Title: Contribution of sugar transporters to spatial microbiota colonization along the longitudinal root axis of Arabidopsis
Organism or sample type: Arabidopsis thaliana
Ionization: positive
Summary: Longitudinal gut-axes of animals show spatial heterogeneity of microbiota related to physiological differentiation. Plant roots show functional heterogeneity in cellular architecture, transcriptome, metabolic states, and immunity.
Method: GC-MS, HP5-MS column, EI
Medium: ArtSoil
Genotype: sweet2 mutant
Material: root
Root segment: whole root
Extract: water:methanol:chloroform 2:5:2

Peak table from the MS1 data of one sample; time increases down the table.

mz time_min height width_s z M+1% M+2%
215.0 13.25 1.6e3 2 - - -
157.0 13.26 1.2e4 2 - - -
229.1 13.26 1.1e4 2 - - -
221.1 13.26 6.7e3 2 1 23 16
216.1 13.26 6.2e3 2 - - -
306.1 13.26 5.9e3 2 - - -
422.2 13.26 5.3e3 2 1 43 24
175.0 13.26 4.8e3 3 - - -
72.1 13.26 4.6e3 2 - - -
305.1 13.26 4.5e3 2 - - -
113.0 13.26 3.8e3 3 - - -
230.1 13.26 3.8e3 2 - - -
188.1 13.26 3.7e3 2 - - -
115.0 13.26 3.6e3 3 - - -
119.0 13.26 3.6e3 2 - - -
132.0 13.26 3.4e3 3 - - -
145.0 13.26 3.2e3 2 - - -
161.0 13.26 3.0e3 2 - - -
158.0 13.26 3.0e3 2 - - -
114.0 13.26 2.8e3 3 - - -
139.0 13.26 2.6e3 1 - - -
150.0 13.26 2.3e3 3 - - -
345.1 13.26 2.3e3 2 - - -
159.0 13.26 2.3e3 2 - - -
301.1 13.26 1.7e3 2 - - -
329.1 13.26 1.6e3 2 - - -
89.0 13.26 8.5e3 2 - - -
118.0 13.26 6.2e3 2 - - -
291.1 13.26 4.8e3 2 - - -
163.0 13.26 2.9e3 2 1 19 -
135.0 13.26 2.4e3 3 - - -
177.0 13.26 2.4e3 2 - - -
395.2 13.26 2.4e3 2 1 38 -
231.0 13.26 2.3e3 2 - - -
170.0 13.26 2.2e3 2 - - -
292.1 13.26 2.1e3 2 - - -
81.0 13.26 1.8e3 3 - - -
140.0 13.26 1.7e3 3 - - -
116.0 13.26 7.4e3 3 - - -
143.0 13.26 4.7e3 2 - - -
134.0 13.26 4.6e3 3 - - -
142.0 13.26 3.1e3 3 - - -
87.0 13.26 2.9e3 3 - - -
99.0 13.26 2.7e3 3 - - -
86.0 13.26 1.9e3 5 - - -
77.0 13.27 1.4e4 3 - - -
102.0 13.27 1.1e4 2 - - -
160.0 13.27 4.1e3 2 - - -
153.0 13.27 3.7e3 2 - - -
93.0 13.27 3.6e3 2 - - -
62.0 13.27 1.8e3 2 - - -
141.0 13.27 1.6e3 2 - - -
76.0 13.27 9.1e3 3 - - -
154.0 13.27 8.4e3 2 - - -
100.0 13.27 6.6e3 3 - - -
185.1 13.27 4.0e3 2 - - -
91.0 13.27 3.8e3 2 - - -
88.0 13.27 2.9e3 2 - - -
90.0 13.27 2.5e3 2 - - -
64.0 13.27 2.2e3 2 - - -
144.0 13.27 2.1e3 2 - - -
63.0 13.27 3.3e3 2 - - -
174.1 13.28 7.4e3 2 - - -
257.1 13.31 4.5e3 2 1 21 -
271.2 13.37 2.1e3 2 1 30 14
295.0 13.38 2.6e3 2 1 34 -
305.1 13.39 2.3e3 2 - - -
228.0 13.40 1.9e3 2 - - -
229.0 13.41 2.0e3 2 - - -
205.1 13.42 7.8e3 2 1 19 -
217.1 13.42 6.5e3 3 1 24 -
394.1 13.42 2.3e3 2 1 43 23
189.0 13.42 1.7e3 3 - - -
101.0 13.42 3.8e3 3 - - -
116.0 13.43 1.1e4 2 - - -
161.1 13.43 4.2e3 2 1 20 -
88.0 13.43 1.8e3 2 - - -
260.1 13.48 2.7e3 2 - - -
173.0 13.48 2.7e3 3 - - -
259.1 13.48 8.8e3 2 - - -
231.1 13.48 4.9e3 3 - - -
349.1 13.49 7.2e3 2 1 33 21
187.0 13.49 1.7e3 3 - - -
171.0 13.51 9.5e3 2 1 21 -
186.1 13.51 4.0e3 2 - - -
243.1 13.51 1.0e4 2 - - -
308.1 13.51 3.3e3 2 - - -
307.1 13.52 9.0e3 2 - - -
293.1 13.52 7.2e3 2 - - -
294.1 13.52 3.0e3 2 1 29 -
277.1 13.52 2.8e3 2 - - -
319.1 13.52 9.6e3 2 1 28 17
334.1 13.52 8.7e3 2 - - -
189.0 13.52 7.8e3 2 - - -
191.0 13.52 5.7e3 3 1 23 -
335.1 13.52 4.3e3 2 1 33 -
393.2 13.52 3.7e3 2 - - -
322.1 13.52 2.8e3 2 1 23 15
511.2 13.52 2.3e3 2 - - -
309.1 13.52 1.7e3 2 1 24 -
